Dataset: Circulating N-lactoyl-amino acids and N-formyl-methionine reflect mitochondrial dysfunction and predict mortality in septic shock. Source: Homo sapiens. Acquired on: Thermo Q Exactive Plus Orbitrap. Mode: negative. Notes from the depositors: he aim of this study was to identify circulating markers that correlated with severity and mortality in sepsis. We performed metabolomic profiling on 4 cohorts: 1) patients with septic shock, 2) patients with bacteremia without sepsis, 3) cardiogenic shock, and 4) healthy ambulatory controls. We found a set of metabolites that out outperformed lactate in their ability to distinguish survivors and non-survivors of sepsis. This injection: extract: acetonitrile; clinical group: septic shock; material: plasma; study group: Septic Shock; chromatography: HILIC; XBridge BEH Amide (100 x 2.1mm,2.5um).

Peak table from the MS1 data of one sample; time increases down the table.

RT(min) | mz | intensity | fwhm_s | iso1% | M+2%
1.45 | 225.060 | 9.2e5 | 4 | 18 | -
1.45 | 185.155 | 7.0e5 | 4 | - | -
1.45 | 385.296 | 6.4e5 | 5 | - | -
1.45 | 291.125 | 5.8e5 | 4 | - | -
1.45 | 419.208 | 5.7e5 | 4 | - | -
1.45 | 209.082 | 5.3e5 | 12 | - | -
1.45 | 443.174 | 4.7e5 | 4 | - | -
1.45 | 267.197 | 4.6e5 | 5 | - | -
1.45 | 583.256 | 3.3e5 | 4 | - | -
1.45 | 329.176 | 3.2e5 | 5 | - | -
1.45 | 126.017 | 3.0e5 | 8 | - | -
1.45 | 342.273 | 2.9e5 | 4 | - | -
1.45 | 311.096 | 2.1e5 | 4 | - | -
1.45 | 249.094 | 2.1e5 | 6 | - | -
1.45 | 222.158 | 1.3e5 | 7 | - | -
1.45 | 71.014 | 1.0e5 | 20 | - | -
1.45 | 576.471 | 9.8e4 | 6 | - | -
1.45 | 116.934 | 6.5e4 | 8 | - | -
1.47 | 866.590 | 8.1e5 | 6 | 54 | -
1.47 | 225.070 | 6.0e5 | 10 | 27 | -
1.47 | 892.607 | 5.1e5 | 5 | - | -
1.47 | 852.613 | 4.4e5 | 6 | 57 | 25
1.47 | 429.322 | 3.5e5 | 6 | - | -
1.47 | 142.051 | 3.2e5 | 7 | - | -
1.47 | 850.598 | 2.1e5 | 6 | - | -
1.47 | 851.597 | 2.0e5 | 6 | - | -
1.47 | 894.620 | 1.9e5 | 4 | - | -
1.47 | 191.108 | 1.6e5 | 12 | - | -
1.47 | 207.066 | 1.5e5 | 6 | - | -
1.47 | 257.046 | 1.4e5 | 7 | - | -
1.47 | 123.902 | 1.3e5 | 15 | - | -
1.47 | 219.139 | 1.1e5 | 5 | - | -
1.47 | 361.202 | 9.7e4 | 6 | - | -
1.47 | 388.097 | 8.8e4 | 6 | - | -
1.47 | 265.181 | 6.8e4 | 8 | - | -
1.47 | 234.096 | 6.0e4 | 6 | - | -
1.49 | 241.181 | 8.0e5 | 9 | - | -
1.49 | 193.123 | 7.2e5 | 8 | 16 | -
1.49 | 183.139 | 5.4e5 | 6 | - | -
1.49 | 161.097 | 4.2e5 | 7 | - | -
1.49 | 426.297 | 4.1e5 | 6 | - | -
1.49 | 423.240 | 4.0e5 | 7 | - | -
1.49 | 121.066 | 3.5e5 | 5 | - | -
1.49 | 838.560 | 3.4e5 | 5 | 49 | -
1.49 | 452.313 | 3.3e5 | 6 | 22 | -
1.49 | 331.191 | 3.3e5 | 6 | - | -
1.49 | 370.234 | 2.9e5 | 5 | - | -
1.49 | 200.039 | 2.8e5 | 7 | - | -
1.49 | 309.171 | 2.7e5 | 6 | - | -
1.49 | 826.597 | 2.3e5 | 6 | - | -
1.49 | 450.297 | 2.3e5 | 6 | - | -
1.49 | 593.479 | 2.3e5 | 9 | 47 | -
1.49 | 137.024 | 2.1e5 | 10 | - | -
1.49 | 473.348 | 2.0e5 | 5 | - | -
1.49 | 243.196 | 1.9e5 | 10 | - | -
1.49 | 205.123 | 1.3e5 | 6 | - | -
1.49 | 398.266 | 1.3e5 | 5 | - | -
1.49 | 269.139 | 8.9e4 | 6 | - | -
1.51 | 236.105 | 6.9e5 | 6 | 13 | -
1.51 | 89.025 | 5.2e5 | 7 | - | -
1.51 | 342.203 | 3.4e5 | 5 | - | -
1.51 | 772.529 | 2.9e5 | 6 | 57 | -
1.51 | 823.560 | 2.8e5 | 9 | - | -
1.51 | 220.147 | 2.2e5 | 5 | - | -
1.51 | 825.579 | 2.0e5 | 7 | - | -
1.51 | 404.208 | 2.0e5 | 6 | - | -
1.51 | 445.332 | 1.9e5 | 6 | - | -
1.51 | 175.002 | 1.3e5 | 6 | - | -
1.51 | 206.034 | 1.2e5 | 5 | - | -
1.51 | 162.020 | 1.2e5 | 6 | - | -
1.51 | 205.098 | 1.1e5 | 5 | - | -
1.51 | 173.072 | 1.0e5 | 12 | - | -
1.53 | 748.528 | 8.8e5 | 5 | 51 | -
1.53 | 746.513 | 8.2e5 | 6 | 48 | -
1.53 | 292.101 | 7.4e5 | 6 | 16 | -
1.53 | 722.513 | 6.9e5 | 5 | 61 | -
1.53 | 750.544 | 6.0e5 | 6 | 54 | 19
1.53 | 774.544 | 4.8e5 | 6 | 47 | -
1.53 | 127.028 | 4.5e5 | 7 | - | -
1.53 | 340.188 | 4.1e5 | 6 | - | -
1.53 | 776.559 | 3.1e5 | 6 | 37 | -
1.53 | 791.539 | 2.5e5 | 5 | - | -
1.53 | 171.055 | 2.4e5 | 8 | - | -
1.53 | 96.033 | 2.1e5 | 9 | - | -
1.53 | 147.118 | 1.7e5 | 9 | - | -
1.53 | 171.064 | 1.4e5 | 5 | - | -
1.53 | 797.545 | 9.8e4 | 5 | - | -
1.53 | 411.312 | 9.2e4 | 7 | - | -
1.55 | 742.540 | 8.5e5 | 6 | 48 | 20
1.55 | 216.062 | 7.7e5 | 8 | 8 | -
1.55 | 429.301 | 6.6e5 | 6 | - | -
1.55 | 180.103 | 6.3e5 | 5 | - | -
1.55 | 425.255 | 5.6e5 | 8 | 27 | -
1.55 | 814.560 | 5.3e5 | 7 | 40 | -
1.55 | 740.523 | 4.4e5 | 5 | - | -
1.55 | 90.734 | 3.1e5 | 6 | - | -
1.55 | 349.123 | 2.7e5 | 6 | - | -
1.55 | 155.071 | 2.7e5 | 8 | - | -
1.55 | 232.561 | 2.4e5 | 8 | - | -
1.55 | 284.223 | 2.4e5 | 5 | - | -
